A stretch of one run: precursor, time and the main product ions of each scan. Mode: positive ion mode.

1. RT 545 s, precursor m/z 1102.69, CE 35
485.24; I=13.8
486.25; I=18.3
607.40; I=11.4
647.36; I=16.3
648.31; I=23.8
665.28; I=77.4
666.38; I=100.0
892.45; I=12.1
1044.45; I=36.4
1084.57; I=50.4

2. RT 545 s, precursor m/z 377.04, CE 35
308.00; I=29.4
308.99; I=100.0

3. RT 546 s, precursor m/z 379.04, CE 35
310.01; I=29.1
311.05; I=100.0

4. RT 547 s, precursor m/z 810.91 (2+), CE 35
666.11; I=12.3
679.84; I=30.8
680.54; I=22.8
722.64; I=13.7
736.58; I=100.0
787.92; I=10.1
788.62; I=9.3
1065.50; I=7.5
1164.50; I=15.9
1165.53; I=9.1

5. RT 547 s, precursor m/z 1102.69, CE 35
485.28; I=22.8
486.28; I=19.6
647.31; I=25.5
648.27; I=28.3
665.30; I=100.0
666.40; I=92.2
892.41; I=18.4
1044.41; I=27.1
1083.59; I=19.2
1084.54; I=37.0

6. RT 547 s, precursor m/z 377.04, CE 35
307.95; I=33.1
308.96; I=100.0

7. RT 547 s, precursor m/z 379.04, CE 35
309.98; I=31.2
310.99; I=100.0

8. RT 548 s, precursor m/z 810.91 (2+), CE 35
666.11; I=18.7
679.85; I=47.4
680.49; I=38.0
723.06; I=13.1
736.32; I=100.0
737.02; I=75.5
788.09; I=32.6
1065.47; I=13.7
1164.53; I=30.3
1165.56; I=15.6

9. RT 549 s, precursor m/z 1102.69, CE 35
485.35; I=11.1
486.30; I=18.3
647.19; I=25.2
648.36; I=24.3
665.30; I=75.3
666.26; I=100.0
891.47; I=8.7
1044.02; I=10.5
1044.71; I=13.9
1084.76; I=49.7

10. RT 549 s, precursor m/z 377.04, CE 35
308.02; I=30.8
309.01; I=100.0

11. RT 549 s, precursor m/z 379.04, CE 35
309.98; I=30.9
310.96; I=100.0

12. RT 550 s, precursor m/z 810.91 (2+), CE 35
666.10; I=13.9
679.83; I=23.8
680.53; I=30.9
736.59; I=100.0
737.40; I=11.2
787.86; I=15.1
788.62; I=10.7
793.26; I=8.9
1164.58; I=17.5
1165.60; I=11.5

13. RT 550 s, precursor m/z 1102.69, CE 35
485.14; I=13.1
486.19; I=28.8
647.27; I=16.8
648.39; I=30.2
665.33; I=84.8
666.32; I=100.0
892.41; I=11.7
893.35; I=10.7
1044.42; I=24.0
1084.57; I=43.3

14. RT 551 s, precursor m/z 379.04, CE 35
310.05; I=30.4
311.02; I=100.0

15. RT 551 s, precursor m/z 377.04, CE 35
308.01; I=32.1
309.00; I=100.0

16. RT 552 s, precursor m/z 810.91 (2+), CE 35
679.83; I=56.8
680.54; I=46.1
722.70; I=16.2
736.36; I=100.0
737.01; I=79.6
788.04; I=22.4
1065.52; I=14.5
1164.59; I=20.7
1165.47; I=20.8
1221.60; I=13.5

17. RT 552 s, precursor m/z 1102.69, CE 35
485.32; I=18.6
486.30; I=15.3
608.38; I=10.6
647.31; I=19.8
648.29; I=35.3
665.27; I=69.4
666.35; I=100.0
1044.54; I=26.4
1083.89; I=12.0
1084.71; I=31.9

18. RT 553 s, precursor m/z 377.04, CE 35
307.97; I=29.1
308.96; I=100.0

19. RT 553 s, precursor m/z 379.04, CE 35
310.01; I=30.9
311.01; I=100.0

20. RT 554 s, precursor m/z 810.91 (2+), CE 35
666.03; I=13.9
679.81; I=33.6
680.54; I=26.5
722.61; I=12.2
736.53; I=100.0
737.39; I=17.0
788.11; I=20.2
793.30; I=8.9
1164.47; I=15.3
1165.54; I=7.6

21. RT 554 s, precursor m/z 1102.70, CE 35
485.36; I=27.7
486.34; I=24.2
647.29; I=27.0
648.40; I=36.2
665.29; I=73.2
666.27; I=100.0
892.35; I=23.3
1043.55; I=12.9
1044.51; I=33.6
1084.72; I=48.2

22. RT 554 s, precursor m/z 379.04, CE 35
310.07; I=32.0
311.02; I=100.0

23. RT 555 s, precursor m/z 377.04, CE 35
308.01; I=30.7
308.99; I=100.0

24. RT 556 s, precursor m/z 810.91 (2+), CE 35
666.00; I=23.9
680.07; I=86.4
722.70; I=23.9
736.36; I=100.0
736.99; I=88.9
788.19; I=34.1
793.09; I=15.8
1164.60; I=31.9
1165.56; I=17.1
1221.59; I=14.0

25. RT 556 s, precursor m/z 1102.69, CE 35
485.40; I=24.7
486.40; I=22.9
647.30; I=34.5
648.30; I=33.9
665.30; I=100.0
666.39; I=98.3
892.41; I=17.5
1044.42; I=28.3
1083.57; I=11.8
1084.66; I=54.6

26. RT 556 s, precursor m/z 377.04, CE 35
308.00; I=31.3
308.96; I=100.0

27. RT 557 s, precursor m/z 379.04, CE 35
310.01; I=28.6
310.98; I=100.0

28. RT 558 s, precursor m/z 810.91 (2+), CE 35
680.10; I=61.2
722.42; I=9.2
723.14; I=10.2
736.58; I=100.0
737.40; I=16.9
787.95; I=14.9
788.68; I=8.8
793.25; I=10.4
1164.53; I=18.5
1165.58; I=11.0

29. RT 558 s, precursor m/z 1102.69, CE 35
485.40; I=17.4
486.32; I=21.5
647.28; I=18.6
648.38; I=24.0
665.27; I=63.2
666.30; I=100.0
892.46; I=7.8
893.44; I=8.9
1044.41; I=31.7
1084.61; I=45.1

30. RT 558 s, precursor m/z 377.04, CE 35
307.98; I=32.6
309.01; I=100.0

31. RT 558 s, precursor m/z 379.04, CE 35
310.01; I=27.6
311.01; I=100.0

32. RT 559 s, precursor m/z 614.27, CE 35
399.54; I=98.2
400.36; I=55.5
421.93; I=56.1
438.58; I=45.8
440.32; I=67.3
451.27; I=76.7
552.44; I=98.1
567.07; I=100.0
596.28; I=52.7
597.32; I=70.5

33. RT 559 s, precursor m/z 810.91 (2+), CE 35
666.11; I=14.1
680.08; I=51.7
722.63; I=16.1
736.57; I=100.0
737.44; I=11.5
788.04; I=16.7
1065.51; I=7.1
1164.53; I=19.7
1165.60; I=8.3
1221.59; I=7.2

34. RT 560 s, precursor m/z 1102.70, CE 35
485.28; I=20.2
486.29; I=25.4
647.31; I=23.5
648.32; I=24.2
665.31; I=100.0
666.33; I=95.9
892.52; I=10.2
893.43; I=12.5
1044.52; I=23.2
1084.56; I=48.4

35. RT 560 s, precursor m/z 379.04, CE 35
310.12; I=37.7
311.05; I=100.0

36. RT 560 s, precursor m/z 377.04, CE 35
307.97; I=30.3
309.00; I=100.0

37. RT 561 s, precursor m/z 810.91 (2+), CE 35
666.05; I=21.3
679.83; I=45.3
680.47; I=35.6
722.64; I=18.8
736.31; I=100.0
737.04; I=73.6
788.20; I=31.6
1065.48; I=15.8
1164.51; I=24.3
1165.63; I=15.5

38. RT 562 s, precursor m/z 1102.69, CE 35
485.33; I=14.0
486.28; I=17.6
607.23; I=9.2
647.41; I=20.6
648.38; I=21.4
665.36; I=79.4
666.26; I=100.0
892.40; I=8.5
1044.45; I=24.0
1084.60; I=42.6

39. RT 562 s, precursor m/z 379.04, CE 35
310.01; I=31.5
311.01; I=100.0

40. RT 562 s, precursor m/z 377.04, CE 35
308.12; I=37.9
309.03; I=100.0

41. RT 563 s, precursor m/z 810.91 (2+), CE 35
665.96; I=10.7
679.89; I=32.2
680.56; I=30.9
722.45; I=9.6
723.14; I=8.4
736.55; I=100.0
737.42; I=12.7
788.14; I=23.5
1164.56; I=17.7
1165.58; I=11.9

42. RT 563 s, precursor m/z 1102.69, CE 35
339.32; I=12.1
485.39; I=16.1
486.42; I=22.3
647.42; I=23.4
648.45; I=22.0
665.34; I=100.0
666.32; I=93.1
1043.97; I=16.4
1044.58; I=25.3
1084.71; I=45.1

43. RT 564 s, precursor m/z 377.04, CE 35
308.13; I=38.9
309.03; I=100.0

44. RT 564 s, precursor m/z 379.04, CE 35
310.01; I=29.2
310.98; I=100.0

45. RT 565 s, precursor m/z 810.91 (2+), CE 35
665.84; I=8.0
666.55; I=8.6
680.04; I=48.7
722.68; I=13.7
736.61; I=100.0
787.88; I=12.0
788.53; I=10.7
793.20; I=8.0
1164.51; I=15.0
1165.57; I=9.2

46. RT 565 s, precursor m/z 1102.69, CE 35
485.32; I=13.1
486.32; I=22.0
608.43; I=9.0
647.29; I=14.4
648.31; I=29.1
665.28; I=84.3
666.35; I=100.0
892.46; I=14.6
1044.56; I=25.8
1084.60; I=48.2

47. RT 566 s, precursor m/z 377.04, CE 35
308.02; I=31.6
309.02; I=100.0

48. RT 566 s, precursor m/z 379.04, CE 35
310.06; I=30.1
311.05; I=100.0

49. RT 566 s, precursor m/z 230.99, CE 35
93.14; I=22.8
114.18; I=24.2
158.86; I=100.0
175.28; I=22.8
185.10; I=63.4
187.00; I=44.8
202.39; I=33.5
203.13; I=61.0
210.56; I=29.5
213.09; I=99.8

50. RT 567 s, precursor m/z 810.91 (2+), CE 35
666.06; I=11.2
680.05; I=54.2
722.37; I=9.0
736.58; I=100.0
737.41; I=10.9
787.85; I=8.8
788.52; I=12.4
793.23; I=8.3
1164.50; I=16.9
1165.54; I=12.2

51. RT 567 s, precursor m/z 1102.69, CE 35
485.36; I=25.4
486.40; I=17.6
487.38; I=14.9
647.24; I=30.7
648.41; I=25.2
665.31; I=97.1
666.34; I=100.0
892.45; I=13.4
1044.54; I=29.0
1084.68; I=52.9

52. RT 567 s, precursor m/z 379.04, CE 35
310.00; I=26.4
311.06; I=100.0

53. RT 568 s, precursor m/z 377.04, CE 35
308.00; I=29.4
308.98; I=100.0

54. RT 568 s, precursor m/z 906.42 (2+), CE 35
753.04; I=29.2
813.40; I=100.0

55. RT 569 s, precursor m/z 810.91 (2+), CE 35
666.15; I=19.8
680.10; I=79.2
722.60; I=19.7
736.36; I=100.0
737.03; I=68.7
787.86; I=19.0
788.66; I=15.5
1164.57; I=26.6
1165.60; I=11.9
1221.58; I=12.3

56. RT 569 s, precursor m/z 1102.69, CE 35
485.25; I=20.8
486.37; I=17.1
647.35; I=26.2
648.41; I=23.4
665.24; I=100.0
666.28; I=84.7
892.42; I=14.2
1044.40; I=24.6
1083.55; I=15.0
1084.66; I=38.5

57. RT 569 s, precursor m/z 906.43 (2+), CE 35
355.28; I=52.0
838.22; I=77.3
846.66; I=46.4
861.99; I=100.0

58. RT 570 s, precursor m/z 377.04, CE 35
308.15; I=42.3
309.00; I=100.0

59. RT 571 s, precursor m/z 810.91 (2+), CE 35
666.01; I=13.0
680.02; I=44.2
722.42; I=8.3
723.02; I=6.8
736.57; I=100.0
737.44; I=7.3
788.10; I=17.8
1065.45; I=7.0
1164.55; I=16.9
1165.50; I=9.6

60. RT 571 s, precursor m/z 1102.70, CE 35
485.38; I=22.7
486.31; I=23.2
647.31; I=27.5
648.39; I=21.7
665.30; I=100.0
666.35; I=96.2
893.32; I=15.5
1044.55; I=19.8
1083.76; I=18.0
1084.59; I=46.7

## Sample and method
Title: Comparison of leaf metabolites among spinach varieties 2
Accession: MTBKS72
